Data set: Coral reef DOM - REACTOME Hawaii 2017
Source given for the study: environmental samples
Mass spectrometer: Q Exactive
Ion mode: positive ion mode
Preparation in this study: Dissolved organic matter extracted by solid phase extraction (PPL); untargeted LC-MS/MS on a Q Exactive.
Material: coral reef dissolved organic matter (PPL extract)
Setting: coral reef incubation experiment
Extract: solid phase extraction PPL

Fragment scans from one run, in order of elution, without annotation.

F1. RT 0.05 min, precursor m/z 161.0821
161.082/1.00
120.056/0.93
93.045/0.62
121.064/0.27
96.044/0.25
134.071/0.19
119.060/0.19
95.060/0.17
111.055/0.11
79.029/0.10
92.049/0.10
107.060/0.07
108.055/0.06
94.052/0.04
94.040/0.04
136.051/0.04
80.050/0.04
110.060/0.03
105.045/0.03
144.056/0.03
146.059/0.02
79.042/0.02
137.058/0.01
81.045/0.01

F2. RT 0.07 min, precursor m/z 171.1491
171.149/1.00
89.071/0.74
83.086/0.14
97.101/0.02
97.065/0.02

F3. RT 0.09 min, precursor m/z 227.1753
100.112/1.00
227.176/0.38
209.165/0.29
135.080/0.13
107.049/0.02
83.086/0.02
95.086/0.01
114.004/0.01

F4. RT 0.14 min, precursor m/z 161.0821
161.082/1.00
120.056/0.91
93.045/0.58
121.063/0.27
96.044/0.23
119.060/0.21
134.071/0.18
95.060/0.18
79.029/0.10
111.055/0.08
92.049/0.08
107.060/0.07
136.050/0.06
108.056/0.06
105.045/0.05
94.053/0.04
144.056/0.04
80.050/0.03
110.060/0.03
94.040/0.03
81.045/0.02
146.058/0.02
78.034/0.01
84.045/0.01

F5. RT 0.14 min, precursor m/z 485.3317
83.049/1.00
127.075/0.60
141.091/0.37
81.070/0.30
87.044/0.28
129.091/0.13
101.059/0.12
159.101/0.06
485.334/0.05
85.065/0.05
447.346/0.05
117.090/0.05
79.054/0.04
217.145/0.04
271.281/0.04
99.044/0.04
393.268/0.04
109.065/0.03

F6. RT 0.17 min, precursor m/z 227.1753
100.112/1.00
227.176/0.44
209.165/0.33
135.080/0.13
107.049/0.03
188.771/0.02
131.049/0.01
79.979/0.01

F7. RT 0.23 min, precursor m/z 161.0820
161.082/1.00
120.056/0.88
93.045/0.57
121.063/0.26
96.044/0.24
119.060/0.21
95.060/0.20
134.071/0.18
79.029/0.10
92.049/0.10
111.055/0.09
108.056/0.06
107.060/0.06
136.051/0.04
94.040/0.03
105.045/0.03
144.056/0.03
110.060/0.03
80.049/0.03
94.053/0.02
78.034/0.02
137.059/0.02
81.045/0.02
146.059/0.02
79.042/0.02
121.040/0.02

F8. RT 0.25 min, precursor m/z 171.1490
171.149/1.00
89.071/0.72
83.086/0.13
111.044/0.02

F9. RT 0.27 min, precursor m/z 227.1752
100.112/1.00
227.175/0.43
209.165/0.36
135.080/0.14
83.086/0.03
107.049/0.02
81.908/0.02
82.992/0.02
95.086/0.01

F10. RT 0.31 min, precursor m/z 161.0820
161.082/1.00
120.056/0.90
93.045/0.60
121.063/0.26
96.044/0.22
119.060/0.22
95.060/0.20
134.071/0.18
79.029/0.11
92.049/0.09
111.055/0.09
108.056/0.07
107.060/0.06
136.050/0.05
105.045/0.04
80.050/0.03
78.034/0.03
94.052/0.03
94.040/0.03
144.055/0.03
110.060/0.03
146.059/0.02
81.045/0.02
137.059/0.02
79.042/0.02
121.040/0.01
84.044/0.01
135.055/0.01
80.037/0.01
123.055/0.01

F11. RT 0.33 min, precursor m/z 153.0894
110.071/1.00
126.042/0.11
111.079/0.10
94.053/0.06
153.090/0.04
83.060/0.03
124.087/0.02
82.053/0.01

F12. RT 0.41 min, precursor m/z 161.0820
161.082/1.00
120.056/0.92
93.045/0.61
121.063/0.27
96.044/0.25
119.060/0.21
134.071/0.20
95.060/0.18
79.029/0.12
111.055/0.09
92.049/0.09
108.056/0.08
107.060/0.07
136.051/0.05
94.040/0.04
105.045/0.04
80.050/0.04
94.052/0.03
144.056/0.03
110.060/0.03
78.034/0.03
146.059/0.02
81.045/0.02
137.059/0.02
79.042/0.02
121.040/0.02
84.044/0.01
112.051/0.01
135.055/0.01
145.051/0.01

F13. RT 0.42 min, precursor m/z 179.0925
137.082/1.00
95.060/0.24
179.093/0.22
161.082/0.05
110.071/0.02
120.055/0.02
161.060/0.02
133.066/0.01
81.070/0.01

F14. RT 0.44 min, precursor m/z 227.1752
100.112/1.00
227.176/0.42
209.165/0.39
135.080/0.18
83.086/0.03
107.049/0.02
200.950/0.02
119.974/0.02
114.046/0.01

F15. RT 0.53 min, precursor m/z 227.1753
100.112/1.00
227.175/0.38
209.165/0.29
155.974/0.05
203.938/0.04
83.086/0.04
208.944/0.02
209.136/0.01
117.139/0.01
219.876/0.01
224.952/0.01

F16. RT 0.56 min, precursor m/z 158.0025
125.003/1.00
106.992/0.49
97.008/0.44
78.997/0.09
84.960/0.03
130.017/0.02
158.003/0.02
148.018/0.02
130.008/0.01
102.022/0.01

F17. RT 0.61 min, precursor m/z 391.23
80.948/1.00
391.230/0.69
206.894/0.25
82.945/0.16
196.865/0.16
90.977/0.07
96.922/0.07
216.923/0.07
138.906/0.06
254.824/0.05
264.852/0.03
98.919/0.02
148.935/0.02

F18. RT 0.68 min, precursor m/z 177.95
172.943/1.00
154.932/0.19
133.065/0.07
136.921/0.05
105.070/0.05
151.075/0.03
135.081/0.02
160.097/0.01
119.049/0.01
91.054/0.01

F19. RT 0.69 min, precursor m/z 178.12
172.943/1.00
154.932/0.20
178.122/0.15
133.065/0.06
136.921/0.06
105.070/0.04
151.076/0.03
135.081/0.02
119.049/0.02
91.054/0.01
160.097/0.01

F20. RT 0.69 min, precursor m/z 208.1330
151.075/1.00
208.133/0.66
133.065/0.56
105.070/0.41
163.075/0.17
91.054/0.09
79.054/0.06
165.091/0.04
103.054/0.03
135.080/0.02
123.081/0.02
181.085/0.01
95.049/0.01

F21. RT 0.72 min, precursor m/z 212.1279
194.118/1.00
149.060/0.48
121.065/0.16
167.070/0.11
212.128/0.06

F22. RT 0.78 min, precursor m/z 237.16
192.102/1.00
172.943/0.39
190.953/0.30
195.959/0.24
213.969/0.16
149.060/0.15
154.932/0.11
165.055/0.05
237.160/0.04
119.049/0.04
147.044/0.03
136.922/0.03
115.964/0.02
177.948/0.01
134.013/0.01

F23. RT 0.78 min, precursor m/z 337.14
194.118/1.00
221.165/1.00
239.175/0.67
176.107/0.27
178.123/0.11
151.075/0.10
326.868/0.07
246.911/0.06
228.901/0.04
237.161/0.02
149.059/0.02
105.070/0.02
309.137/0.01
133.065/0.01
100.117/0.01
242.954/0.01
232.927/0.01
253.796/0.01
147.063/0.01
85.968/0.01

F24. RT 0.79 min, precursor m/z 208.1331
151.075/1.00
208.133/0.53
105.070/0.30
133.065/0.28
163.075/0.12
91.054/0.07
79.054/0.05
165.091/0.03
181.086/0.03
103.054/0.03
123.080/0.02
84.960/0.02
135.080/0.01
163.039/0.01

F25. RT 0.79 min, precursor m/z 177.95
172.943/1.00
154.932/0.20
136.922/0.06
119.049/0.02

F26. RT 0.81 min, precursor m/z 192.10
149.060/1.00
192.102/0.97
119.049/0.49
165.055/0.36
123.964/0.35
132.903/0.18
147.044/0.15
133.065/0.07
91.054/0.07
146.980/0.07
93.070/0.04
84.960/0.03
88.076/0.03
174.113/0.03
105.954/0.02
98.060/0.02
100.075/0.02
128.019/0.02
99.044/0.02
128.953/0.01

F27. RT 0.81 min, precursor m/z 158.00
125.002/1.00
106.992/0.48
97.008/0.41
141.970/0.21
132.964/0.17
78.997/0.10
123.959/0.06
84.960/0.03
150.975/0.02
158.003/0.02
148.019/0.01
130.008/0.01

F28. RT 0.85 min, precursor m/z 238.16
193.106/1.00
150.063/0.46
149.060/0.24
238.162/0.20
192.102/0.20
127.099/0.17
138.055/0.06
83.049/0.05
85.028/0.05
208.133/0.04
127.039/0.04
114.103/0.04
206.102/0.04
126.055/0.04
166.058/0.04
87.044/0.04
168.074/0.04
96.044/0.03
128.070/0.03
190.953/0.03
220.080/0.03
116.071/0.03
84.044/0.03
139.851/0.03
160.061/0.03
78.870/0.02

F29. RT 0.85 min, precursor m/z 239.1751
208.133/1.00
194.118/0.87
151.075/0.31
149.060/0.14
133.065/0.12
163.075/0.08
105.070/0.06
121.065/0.05
167.070/0.02
91.054/0.02
221.166/0.02
181.086/0.01
165.091/0.01
79.054/0.01
176.107/0.01
207.149/0.01

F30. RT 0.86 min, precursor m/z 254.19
209.136/1.00
208.133/0.19
152.079/0.15
151.075/0.09
134.068/0.07
164.079/0.04
133.065/0.04
106.073/0.02
163.075/0.02
105.070/0.02
222.168/0.01
166.094/0.01
